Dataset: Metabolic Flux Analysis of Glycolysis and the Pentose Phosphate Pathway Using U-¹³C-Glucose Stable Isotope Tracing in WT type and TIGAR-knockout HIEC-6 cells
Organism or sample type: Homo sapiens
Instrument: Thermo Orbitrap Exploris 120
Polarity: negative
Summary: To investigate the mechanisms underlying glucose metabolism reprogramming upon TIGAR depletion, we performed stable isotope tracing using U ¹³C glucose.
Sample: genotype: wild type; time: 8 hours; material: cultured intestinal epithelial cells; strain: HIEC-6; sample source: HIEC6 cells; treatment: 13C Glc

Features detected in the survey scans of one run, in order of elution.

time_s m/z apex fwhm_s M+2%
342 728.7951 1.7e5 4 -
343 318.8769 4.1e5 12 -
343 258.8507 9.8e5 5 -
343 254.9133 7.1e5 3 -
343 234.0287 2.9e5 2 -
343 330.8794 2.7e5 7 -
343 544.7970 3.3e5 6 -
343 608.8362 2.2e5 2 -
343 220.9313 2.1e5 3 -
343 169.9852 1.8e5 4 -
344 535.0373 8.6e5 2 -
344 336.8875 7.8e5 8 -
344 120.0316 2.4e5 51 -
344 853.9271 1.8e5 2 -
344 642.7737 1.6e5 3 -
344 402.9949 3.4e5 2 -
344 762.7325 2.3e5 5 -
344 585.0771 1.9e5 2 -
344 152.9864 4.3e5 3 -
344 168.9206 3.6e5 11 -
344 630.8182 2.9e5 7 -
344 652.8000 2.1e5 4 -
344 540.0538 1.8e5 2 -
344 89.0244 1.6e5 3 -
344 784.7145 1.6e5 4 -
344 568.7744 1.6e5 6 -
345 180.8827 7.3e5 8 -
345 554.8231 2.6e5 4 -
345 199.8992 2.4e5 9 -
345 226.0027 2.1e5 1 -
345 180.8886 3.5e5 7 -
345 588.7607 1.8e5 6 -
345 170.9161 1.7e5 5 -
345 613.1400 1.1e6 2 -
345 616.1500 4.9e5 2 -
345 664.7558 3.0e5 8 -
345 197.8985 2.6e5 8 -
345 470.7974 2.3e5 6 -
345 391.0751 2.2e5 2 -
345 290.0882 2.0e5 2 -
345 178.8892 1.7e5 3 -
345 785.7128 1.6e5 2 -
345 134.8947 1.2e6 2 -
345 196.8888 8.7e5 2 -
345 236.0444 5.5e5 2 -
345 388.0651 5.4e5 2 -
345 566.7789 4.3e5 6 -
345 180.9000 3.9e5 7 -
346 198.9179 1.4e6 1 -
346 434.8642 8.5e5 8 -
346 469.7998 8.1e5 9 -
346 567.7768 6.3e5 5 -
346 468.8020 4.9e5 9 -
346 354.8385 4.5e5 5 -
346 265.1480 2.8e5 5 -
346 601.7143 2.1e5 4 -
346 687.7357 1.7e5 3 -
346 196.8660 1.6e5 2 -
346 134.8947 1.6e6 1 -
346 262.8146 2.2e5 4 -
346 296.8075 1.7e5 4 -
347 212.9105 3.9e5 11 -
347 589.7588 3.3e5 5 -
347 336.8281 3.1e5 4 -
347 299.8187 2.2e5 4 -
347 299.8245 2.1e5 4 -
347 73.0295 1.8e5 100 -
347 602.7124 1.7e5 5 -
347 276.8152 6.9e5 4 -
347 247.0320 3.0e5 2 -
347 316.0449 2.1e5 2 -
347 402.9949 9.9e5 2 -
347 567.0367 2.8e5 2 -
348 576.0847 1.5e6 2 15
348 570.0648 1.3e6 2 -
348 569.0518 1.1e6 2 -
348 691.0268 8.7e5 2 -
348 136.8921 8.3e5 1 -
348 593.0499 5.3e5 2 -
348 563.0323 2.6e5 2 -
348 456.8462 2.4e5 6 -
348 823.9392 2.3e5 2 -
348 670.9932 2.9e5 2 -
348 568.0586 2.7e5 2 -
348 713.0093 2.0e5 2 -
348 575.0812 1.8e5 2 -
348 822.9414 1.7e5 2 -
348 685.0067 2.0e5 2 -
348 168.9813 1.0e6 3 -
349 193.0265 2.6e5 6 -
349 431.0388 2.0e5 4 -
349 755.0746 1.7e5 2 -
349 535.0371 1.7e5 2 -
349 166.0179 4.0e5 1 -
349 99.9257 2.0e5 6 -
349 547.9233 1.7e5 3 -
349 271.9261 1.0e6 4 -
349 191.0197 5.7e5 2 -
349 192.0179 3.9e5 1 -
349 302.9400 2.7e5 5 -
349 363.9251 2.3e5 2 -
349 179.8920 2.2e5 5 -
350 345.0089 1.6e6 8 -
350 210.0285 1.6e6 2 -
350 265.0426 1.1e6 2 -
350 421.0644 7.0e5 2 -
350 308.0055 4.1e5 2 -
350 329.9875 3.5e5 3 -
350 427.9643 3.2e5 3 -
350 309.9539 3.0e5 2 -
350 80.9651 2.8e5 2 -
350 541.0233 2.7e5 2 -
350 519.0413 2.6e5 2 -
350 232.0105 2.5e5 2 -
350 265.9483 2.4e5 2 -
350 195.9922 1.6e6 5 6
350 158.9391 8.9e5 4 -
350 166.0180 6.1e5 1 -
350 120.9809 2.9e5 2 -
350 266.9461 2.2e5 2 -
350 289.9949 2.1e5 1 -
350 639.0002 1.8e5 2 -
350 462.9000 1.7e5 2 -
350 196.8898 1.7e5 4 -
350 443.0462 1.6e5 2 -
350 193.0264 4.2e5 2 -
350 358.9477 2.0e5 2 -
350 176.8952 2.4e5 2 -
351 274.8722 1.5e6 7 -
351 275.8722 2.8e5 6 -
351 278.9918 5.0e5 2 -
351 192.9113 2.7e5 2 -
351 215.8594 2.3e5 4 -
351 140.0118 1.3e6 2 -
351 342.9536 1.2e6 2 -
351 191.9839 6.0e5 9 -
351 243.0284 5.7e5 2 -
351 179.0665 3.0e5 2 -
351 392.8832 1.8e5 3 -
351 140.0119 1.3e6 2 -
352 141.0170 8.0e5 3 -
352 256.8617 4.3e5 8 -
352 259.9707 2.2e5 2 -
352 199.8514 8.2e5 2 -
352 352.8496 2.0e5 4 -
352 239.9371 1.7e5 3 -
352 467.0912 5.2e5 2 23
352 168.9894 3.4e5 12 -
353 256.0133 8.4e5 2 -
353 258.0201 4.2e5 2 -
353 215.8595 2.7e5 11 -
353 134.0473 2.4e5 15 -
353 112.0517 1.8e5 27 -
353 292.8367 5.7e5 12 -
353 200.8512 2.3e5 14 -
353 277.8205 1.8e5 12 -
353 158.9391 6.5e5 3 -
353 99.9257 2.7e5 2 -
353 85.0043 1.8e5 27 -
353 276.8205 6.4e5 12 -
353 86.0328 2.5e5 1 -
353 372.8084 1.6e5 7 -
354 117.9287 9.8e5 5 -
354 129.0193 6.2e5 1 -
354 130.0227 4.7e5 1 -
354 121.0295 3.2e5 2 -
354 165.0193 3.1e5 2 -
354 175.0158 2.3e5 1 -
354 191.9838 6.4e5 2 -
354 154.9656 5.2e5 2 -
354 201.0255 4.5e5 5 -
354 85.0295 9.9e5 1 -
354 129.0194 9.2e5 1 -
354 86.0328 7.0e5 2 -
354 130.0227 6.9e5 1 -
354 316.7790 4.8e5 11 10
354 173.0091 4.4e5 2 -
354 175.0159 3.8e5 1 19
354 265.0425 3.3e5 2 -
354 111.0088 3.1e5 3 -
354 112.0121 2.4e5 2 -
354 132.0294 2.3e5 2 -
354 174.9469 1.6e5 4 -
355 296.0565 2.5e5 2 -
355 395.9817 1.8e5 2 -
355 88.0395 1.8e5 2 -
355 87.0362 1.7e5 2 -
355 117.9287 1.1e6 1 -
355 85.0295 6.1e5 1 -
355 219.8523 1.9e5 12 -
355 178.8843 8.3e5 3 -
355 114.9343 4.4e5 2 -
356 350.8604 2.2e5 11 -
356 136.8917 1.7e6 8 -
356 117.9287 1.1e6 2 -
356 141.0169 9.3e5 7 -
356 135.8948 6.3e5 7 -
356 94.9808 2.4e5 2 -
357 138.9707 3.1e5 2 -
357 235.9797 1.8e5 1 -
